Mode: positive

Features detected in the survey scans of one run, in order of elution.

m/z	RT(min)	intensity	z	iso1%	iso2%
678.413	15.20	1.8e1	-	-	-
561.489	15.20	1.7e1	-	-	-
619.547	15.20	1.4e1	-	-	-
138.982	15.21	3.9e1	-	-	-
636.607	15.21	2.7e1	-	-	-
137.972	15.21	2.4e1	-	-	-
572.485	15.21	2.2e1	-	-	-
677.424	15.21	2.0e1	-	-	-
521.461	15.21	1.7e1	-	-	-
623.602	15.21	1.7e1	-	-	-
674.602	15.21	1.6e1	-	-	-
147.949	15.21	1.4e1	-	-	-
579.539	15.21	1.2e1	-	-	-
115.971	15.22	6.8e1	-	-	-
165.992	15.22	5.4e1	-	-	-
620.562	15.22	3.5e1	-	-	-
588.511	15.22	3.0e1	-	-	-
546.471	15.22	2.6e1	-	-	-
542.542	15.22	1.9e1	-	-	-
518.437	15.22	1.9e1	-	-	-
829.445	15.23	7.6e1	1	60	-
101.513	15.23	5.2e1	-	-	-
524.479	15.23	4.3e1	-	-	-
576.514	15.23	3.9e1	-	-	-
114.021	15.23	3.4e1	-	-	-
615.384	15.23	3.4e1	-	-	-
103.964	15.23	2.2e1	-	-	-
498.473	15.24	2.6e1	-	-	-
558.478	15.24	2.6e1	-	-	-
565.519	15.24	2.3e1	-	-	-
486.471	15.24	1.3e1	-	-	-
632.557	15.25	2.8e1	-	-	-
658.588	15.25	2.1e1	-	-	-
633.585	15.25	1.9e1	-	-	-
302.904	15.25	1.6e1	-	-	-
927.160	15.25	1.5e1	-	-	-
616.363	15.26	2.9e1	-	-	-
156.992	15.26	2.4e1	-	-	-
508.448	15.26	3.9e1	-	-	-
594.554	15.26	3.9e1	-	-	-
